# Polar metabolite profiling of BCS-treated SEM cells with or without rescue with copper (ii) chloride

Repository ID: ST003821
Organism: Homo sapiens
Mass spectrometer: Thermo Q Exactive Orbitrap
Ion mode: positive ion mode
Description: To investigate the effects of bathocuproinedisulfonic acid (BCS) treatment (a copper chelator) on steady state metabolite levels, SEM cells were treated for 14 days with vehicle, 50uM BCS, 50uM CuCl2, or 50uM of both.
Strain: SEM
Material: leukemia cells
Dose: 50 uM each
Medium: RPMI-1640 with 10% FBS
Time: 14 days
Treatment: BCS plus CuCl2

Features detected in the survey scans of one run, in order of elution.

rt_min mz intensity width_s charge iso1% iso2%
15.00 304.899 7.8e4 246 - - -
15.02 189.135 3.3e5 23 - - -
15.02 210.100 9.4e4 78 - - -
15.05 73.065 7.2e4 239 - - -
15.07 89.060 1.3e5 518 - - -
15.07 117.091 1.2e5 517 - - -
15.07 79.021 1.1e5 468 - - -
15.07 177.112 6.3e4 234 - - -
15.10 278.903 6.6e4 213 - - -
15.15 400.886 8.7e4 248 - - -
15.41 827.919 7.6e4 32 - - -
15.48 146.092 1.7e5 34 - - -
15.56 129.066 7.4e4 52 - - -
15.59 322.909 9.2e4 248 - - -
15.61 828.420 7.4e4 34 - - -
15.61 382.875 7.2e4 189 - - -
15.69 712.501 8.4e4 24 - - -
15.71 203.062 8.1e4 93 - - -
15.74 113.071 2.8e5 63 - - -
15.74 101.071 9.5e4 496 - - -
15.81 828.086 1.4e5 20 - - -
15.81 276.195 8.8e4 101 - - -
15.81 174.112 6.6e4 246 - - -
15.81 617.943 6.5e4 78 - - -
15.84 315.174 7.1e5 89 - - -
15.84 171.102 7.4e4 66 - - -
15.84 186.149 6.9e4 166 - - -
15.89 714.723 8.2e4 29 - - -
15.92 120.066 6.8e4 176 - - -
15.94 391.959 1.0e5 302 - - -
15.94 102.091 6.6e4 459 - - -
15.94 131.086 6.2e4 453 - - -
15.97 250.051 1.4e5 163 - - -
15.97 311.178 8.9e4 95 - - -
15.97 158.081 6.3e4 418 - - -
16.04 160.097 8.6e4 189 - - -
16.04 171.102 6.2e4 103 - - -
16.07 193.134 9.2e4 504 - - -
16.07 169.134 8.2e4 339 - - -
16.07 710.502 6.6e4 43 - - -
16.15 712.358 8.5e4 77 - - -
16.17 252.159 9.6e4 106 - - -
16.20 173.117 9.1e4 201 - - -
16.22 234.149 8.9e4 314 - - -
16.27 170.118 1.2e5 233 - - -
16.27 198.149 7.1e4 123 - - -
16.27 294.115 6.9e4 110 - - -
16.30 241.154 1.2e5 140 - - -
16.30 827.918 8.0e4 50 - - -
16.30 711.929 6.5e4 41 - - -
16.30 365.205 6.2e4 147 - - -
16.32 155.107 1.9e5 400 - - -
16.32 316.176 1.6e5 101 - - -
16.32 223.096 6.9e4 430 - - -
16.38 277.179 8.4e4 77 - - -
16.38 198.124 7.0e4 123 - - -
16.40 261.121 7.6e4 156 - - -
16.40 212.087 6.7e4 17 - - -
16.43 152.047 7.2e5 505 1 6 32
16.43 213.099 6.9e5 83 1 11 -
16.43 172.133 5.8e5 189 - - -
16.43 214.091 3.9e5 93 - - -
16.43 168.138 1.8e5 96 - - -
16.43 112.087 1.7e5 100 - - -
16.43 194.085 1.3e5 83 - - -
16.43 198.113 9.6e4 112 - - -
16.43 284.196 8.6e4 58 - - -
16.43 436.340 8.1e4 67 - - -
16.43 254.175 7.6e4 83 - - -
16.43 360.231 7.3e4 43 - - -
16.43 212.084 6.8e4 89 - - -
16.45 383.216 1.0e5 187 - - -
16.45 250.988 7.5e4 110 - - -
16.45 100.039 6.2e4 135 - - -
16.73 444.378 8.5e4 92 - - -
16.91 176.103 7.7e4 25 - - -
17.01 274.994 1.2e5 127 - - -
17.19 311.944 1.5e5 187 - - -
17.25 270.148 3.2e5 72 - - -
17.25 346.981 8.2e4 153 - - -
17.37 441.269 7.0e4 98 - - -
17.37 461.358 6.5e4 109 - - -
17.48 164.103 7.9e4 45 - - -
17.50 198.001 2.3e5 149 - - -
17.50 257.968 1.2e5 144 - - -
17.53 375.936 1.4e5 180 - - -
17.53 233.967 1.4e5 150 - - -
17.55 351.936 2.0e5 152 - - -
17.60 449.336 9.7e4 100 - - -
17.60 367.092 8.1e4 92 - - -
17.68 828.253 7.2e4 12 - - -
17.71 378.899 1.1e5 163 - - -
17.73 352.920 1.1e5 135 - - -
17.81 119.040 1.3e5 112 - - -
17.81 452.880 1.2e5 144 - - -
17.81 135.076 1.2e5 28 - - -
17.89 273.960 8.3e4 95 - - -
17.91 174.001 1.2e5 121 - - -
17.94 120.024 1.1e5 89 - - -
17.94 297.959 1.1e5 128 - - -
18.02 143.040 4.3e5 134 - - -
18.02 161.050 1.8e5 103 - - -
18.07 274.944 1.5e5 86 - - -
18.09 374.902 3.2e5 77 - - -
18.09 197.017 1.5e5 137 - - -
18.12 438.840 9.8e4 46 - - -
18.14 296.925 2.0e5 35 - - -
18.14 422.864 7.5e4 26 - - -
18.17 362.897 9.8e4 11 - - -
18.17 400.855 6.5e4 12 - - -
18.19 218.949 1.1e5 20 - - -
18.19 268.893 7.6e4 12 - - -
18.19 464.842 7.2e4 12 - - -
18.27 219.174 1.1e5 451 - - -
18.30 199.169 2.8e5 565 - - -
18.32 158.165 4.4e5 50 - - -
18.32 223.064 7.9e4 17 - - -
18.32 133.101 6.3e4 251 - - -
18.34 266.172 8.6e4 30 - - -
18.37 84.963 1.8e5 7 - - -
18.37 428.020 1.6e5 249 - - -
18.37 120.972 9.1e4 7 - - -
18.39 186.944 2.4e5 13 - - -
18.39 168.953 2.1e5 6 - - -
18.39 308.885 1.4e5 7 - - -
18.39 401.987 9.7e4 350 - - -
18.42 171.099 1.8e5 23 - - -
18.42 149.117 1.6e5 10 - - -
18.42 292.876 1.6e5 26 - - -
18.44 824.761 3.9e5 22 - - -
18.44 865.778 3.9e5 18 - - -
18.44 970.740 3.3e5 22 - - -
18.44 520.339 2.4e5 12 - - -
18.44 803.279 2.3e5 23 - - -
18.44 929.255 2.1e5 21 - - -
18.44 708.807 2.0e5 23 - - -
18.44 425.286 1.5e5 12 - - -
18.44 70.753 9.2e4 19 - - -
18.47 234.929 7.3e5 19 - - -
18.47 954.677 7.0e5 19 - - -
18.47 771.777 6.9e5 19 - - -
18.47 625.797 6.1e5 16 - - -
18.47 593.329 4.1e5 15 - - -
18.47 527.886 3.7e5 22 - - -
18.47 404.885 3.3e5 23 - - -
18.47 624.325 3.2e5 17 2 100 -
18.47 845.267 3.0e5 19 - - -
18.47 877.740 2.5e5 20 - - -
18.47 106.971 2.4e5 18 - - -
18.47 837.719 2.4e5 22 - - -
18.47 949.259 2.4e5 25 - - -
18.47 266.944 2.2e5 19 - - -
18.47 77.642 1.8e5 12 - - -
18.47 70.315 1.6e5 13 - - -
18.47 252.025 1.3e5 29 - - -
18.49 886.759 8.0e5 17 - - -
18.49 866.751 6.9e5 15 - - -
18.49 739.308 6.2e5 12 2 75 -
18.49 740.781 6.0e5 15 - - -
18.49 910.717 4.7e5 19 - - -
18.49 870.695 4.6e5 19 - - -
18.49 907.773 4.5e5 16 - - -
18.49 572.803 4.3e5 15 - - -
18.49 686.324 4.0e5 19 2 87 -
18.49 908.741 3.8e5 16 - - -
18.49 711.750 3.8e5 17 - - -
18.49 675.332 3.7e5 16 2 56 -
18.49 168.953 3.2e5 9 - - -
18.49 372.906 3.2e5 7 - - -
18.49 678.776 2.9e5 17 - - -
18.49 186.956 2.6e5 20 - - -
18.49 104.008 2.4e5 28 - - -
18.49 594.830 2.2e5 12 - - -
18.49 73.196 2.0e5 15 - - -
18.49 438.878 2.0e5 20 - - -
18.49 976.659 1.9e5 9 - - -
18.49 678.807 1.8e5 20 - - -
18.49 139.112 1.6e5 409 - - -
18.52 959.750 7.6e5 20 - - -
18.52 234.908 7.4e5 23 - - -
18.52 813.770 6.2e5 22 - - -
18.52 157.083 5.9e5 26 - - -
18.52 728.317 4.8e5 13 2 51 -
18.52 770.305 4.6e5 19 2 60 -
18.52 938.274 4.1e5 9 - - -
18.52 517.864 3.6e5 16 - - -
18.52 717.325 3.6e5 23 - - -
18.52 750.295 3.4e5 18 - - -
18.52 447.346 3.4e5 17 - - -
18.52 865.278 3.3e5 20 - - -
18.52 455.863 3.3e5 20 - - -
18.52 606.293 3.1e5 15 - - -
18.52 129.668 2.8e5 19 - - -
18.52 466.885 2.6e5 16 - - -
18.52 528.887 2.4e5 23 - - -
18.52 980.261 2.2e5 7 - - -
18.52 442.873 2.0e5 13 - - -
18.52 292.908 1.8e5 37 - - -
18.52 72.757 1.6e5 22 - - -
18.52 80.868 9.1e4 13 - - -
18.54 413.859 8.2e5 18 - - -
18.54 932.700 8.2e5 13 - - -
18.54 625.784 7.4e5 23 - - -
18.54 667.790 6.4e5 18 - - -
18.54 393.862 6.4e5 23 - - -
18.54 926.781 6.3e5 7 - - -
18.54 477.845 6.3e5 22 - - -
18.54 855.758 5.9e5 15 - - -
18.54 897.751 4.9e5 16 - - -
18.54 751.766 4.5e5 16 - - -
18.54 854.286 4.5e5 13 - - -
18.54 602.347 4.5e5 15 - - -
18.54 793.759 4.4e5 19 - - -
18.54 979.762 4.4e5 17 - - -
18.54 526.830 4.4e5 15 - - -
18.54 762.757 4.3e5 15 - - -
18.54 582.337 4.2e5 20 - - -
18.54 82.026 4.1e5 26 - - -
18.54 504.849 4.0e5 12 - - -
18.54 781.296 4.0e5 18 2 64 -
18.54 613.334 3.8e5 17 2 64 -
18.54 217.104 3.7e5 29 - - -
18.54 761.287 3.3e5 13 2 89 -
18.54 129.667 3.3e5 31 - - -
18.54 332.915 3.2e5 18 - - -
18.54 792.288 2.9e5 19 - - -
18.54 102.974 2.9e5 23 - - -
18.54 689.767 2.8e5 19 - - -
18.54 169.980 2.8e5 23 - - -
18.54 677.305 2.8e5 25 - - -
18.54 848.711 2.8e5 19 - - -
18.54 72.758 2.8e5 18 - - -
18.54 921.706 2.8e5 10 - - -
18.54 862.804 2.7e5 22 - - -
18.54 960.251 2.5e5 9 - - -
18.54 747.825 2.4e5 16 - - -
18.54 834.282 2.4e5 22 2 90 -
18.54 413.871 2.2e5 9 - - -
18.54 378.878 2.2e5 35 - - -
18.54 75.200 2.2e5 19 - - -
18.54 887.261 2.1e5 13 - - -
18.54 814.271 2.0e5 18 - - -
18.54 112.112 1.8e5 44 - - -
18.54 315.936 1.6e5 16 - - -
18.54 273.167 1.6e5 32 - - -
18.54 82.089 1.6e5 18 - - -
18.54 72.081 1.6e5 32 - - -
18.54 75.199 1.5e5 20 - - -
18.54 316.905 1.5e5 16 - - -
18.54 991.252 1.4e5 9 2 161 -
18.54 91.420 1.2e5 13 - - -
18.54 73.195 1.0e5 18 - - -
18.56 842.793 7.9e5 18 - - -
18.56 464.857 6.8e5 20 - - -
18.56 663.844 4.0e5 12 - - -
18.56 835.752 3.9e5 15 - - -
18.56 292.920 3.8e5 20 - - -
18.56 170.950 3.7e5 25 - - -
18.56 876.269 3.6e5 19 - - -
18.56 531.832 3.6e5 19 1 41 -
18.56 888.733 3.5e5 15 - - -
18.56 128.245 3.5e5 22 - - -
18.56 442.899 3.3e5 22 - - -
18.56 907.271 3.2e5 20 - - -
18.56 633.345 3.0e5 23 - - -
18.56 615.307 2.6e5 15 - - -
18.56 551.340 2.5e5 13 - - -
18.56 635.317 2.4e5 23 - - -
18.56 250.949 2.1e5 22 - - -
18.56 927.283 1.9e5 10 - - -
18.56 266.172 1.9e5 18 - - -
18.56 205.086 1.9e5 13 - - -
18.56 444.850 1.7e5 31 - - -
18.56 79.646 1.7e5 15 - - -
18.56 940.247 1.7e5 15 - - -
18.56 98.309 1.3e5 13 - - -
18.59 656.798 7.9e5 19 - - -
18.59 403.884 6.5e5 23 - - -
18.59 559.853 6.5e5 23 - - -
18.59 666.319 5.1e5 15 2 40 -
18.59 939.745 5.1e5 13 - - -
18.59 709.778 4.6e5 19 - - -
18.59 815.741 4.5e5 13 - - -
18.59 678.764 4.2e5 20 - - -
18.59 655.327 4.1e5 20 - - -
18.59 812.299 4.0e5 10 2 52 -
18.59 697.316 4.0e5 20 2 70 -
18.59 866.719 3.8e5 18 - - -
18.59 823.290 3.6e5 16 2 128 -
18.59 946.785 3.5e5 15 - - -
18.59 919.734 3.4e5 13 - - -
18.59 644.336 3.4e5 20 - - -
18.59 316.919 3.4e5 22 - - -
18.59 801.306 3.4e5 10 2 103 -
18.59 542.321 3.3e5 17 - - -
18.59 213.146 3.2e5 23 - - -
18.59 719.298 3.1e5 17 - - -
18.59 540.348 2.9e5 18 - - -
18.59 941.711 2.8e5 16 - - -
18.59 981.732 2.6e5 12 - - -
18.59 509.347 2.5e5 22 - - -
18.59 621.851 2.5e5 22 - - -
18.59 972.714 2.5e5 13 - - -
18.59 425.286 2.3e5 13 - - -
18.59 773.749 2.3e5 23 - - -
18.59 70.754 2.2e5 19 - - -
18.59 317.915 2.0e5 20 - - -
18.59 136.112 1.9e5 16 - - -
18.59 571.346 1.7e5 18 - - -
18.59 498.830 1.7e5 13 - - -
18.59 100.752 1.6e5 18 - - -
18.59 484.842 1.6e5 34 - - -
18.59 210.943 1.5e5 26 - - -
18.59 553.313 1.4e5 12 - - -
18.59 202.922 1.4e5 25 - - -
18.59 80.085 1.4e5 13 - - -
18.59 86.974 1.1e5 12 - - -
18.59 85.219 1.0e5 18 - - -
18.61 572.819 4.3e5 12 - - -
18.61 705.832 3.8e5 19 - - -
18.61 320.903 3.7e5 22 - - -
18.61 708.306 3.2e5 18 - - -
18.61 215.125 2.5e5 31 - - -
18.61 519.821 2.5e5 12 - - -
18.61 422.884 2.5e5 16 - - -
18.61 356.912 2.4e5 16 - - -
18.61 688.297 1.7e5 16 - - -
18.61 70.315 1.7e5 12 - - -
18.61 418.870 1.7e5 34 - - -
18.61 155.107 1.5e5 88 - - -
18.61 73.065 1.0e5 37 - - -
18.64 583.808 7.8e5 23 - - -
18.64 128.963 4.9e5 25 - - -
18.64 413.264 4.0e5 20 - - -
18.64 896.280 3.6e5 15 - - -
18.64 843.295 2.6e5 17 - - -
18.64 918.264 2.4e5 25 - - -
18.64 647.779 2.3e5 19 - - -
18.64 248.931 2.1e5 20 - - -
18.64 249.965 1.3e5 26 - - -
18.64 209.972 1.1e5 20 - - -
18.66 169.949 5.5e5 28 - - -
18.66 101.060 2.1e5 84 - - -
18.66 89.060 1.4e5 85 - - -
18.69 286.928 3.2e5 38 - - -
18.69 759.314 3.0e5 20 - - -
18.69 173.078 2.8e5 26 - - -
18.69 436.355 1.8e5 6 - - -
18.69 213.160 1.3e5 82 - - -
18.69 95.060 1.1e5 31 - - -
18.69 358.880 8.8e4 19 - - -
18.71 180.964 6.8e5 43 - - -
18.71 128.970 2.4e5 10 - - -
18.71 199.181 1.9e5 614 - - -
18.71 168.138 1.3e5 81 - - -
18.71 117.091 1.1e5 87 - - -
18.71 91.054 7.8e4 13 - - -
18.73 212.033 5.0e5 32 - - -
18.73 484.894 4.0e5 21 - - -
18.73 166.975 2.4e5 31 - - -
18.73 312.907 1.8e5 37 - - -
18.73 441.296 1.8e5 34 - - -
18.73 141.091 1.7e5 10 - - -
18.73 206.943 1.5e5 22 - - -
18.73 194.115 1.5e5 12 - - -
18.73 415.008 1.5e5 79 - - -
18.73 115.095 1.5e5 12 - - -
18.73 130.159 1.1e5 79 - - -
18.73 268.893 9.1e4 13 - - -
18.76 84.963 1.9e5 7 - - -
18.76 172.152 1.4e5 82 - - -
18.76 100.076 1.1e5 78 - - -
18.76 395.994 7.4e4 76 - - -
18.78 378.903 1.1e5 13 - - -
18.78 175.180 8.5e4 76 - - -
18.78 124.087 7.8e4 78 - - -
18.78 137.096 6.4e4 75 - - -
18.81 280.136 1.8e5 85 - - -
18.81 226.936 1.8e5 19 - - -
18.81 186.944 1.7e5 24 - - -
18.81 136.062 1.3e5 76 - - -
18.81 290.268 1.1e5 17 - - -
18.81 125.071 1.0e5 79 - - -
18.81 191.128 9.9e4 76 - - -
18.81 157.122 9.5e4 17 - - -
18.81 536.165 8.0e4 79 - - -
18.81 160.133 7.8e4 75 - - -
18.86 140.971 6.6e5 30 - - -
18.86 163.075 2.0e5 87 - - -
18.86 428.020 1.3e5 78 - - -
18.86 393.289 1.0e5 78 - - -
18.86 218.949 9.4e4 18 - - -
18.86 172.097 8.3e4 73 - - -
18.86 116.071 7.3e4 70 - - -
18.88 434.333 7.9e4 75 - - -
18.88 150.128 7.4e4 78 - - -
18.88 309.226 6.9e4 73 - - -
18.88 102.091 6.8e4 73 - - -
18.88 279.093 6.6e4 70 - - -
18.91 120.056 9.9e4 75 - - -
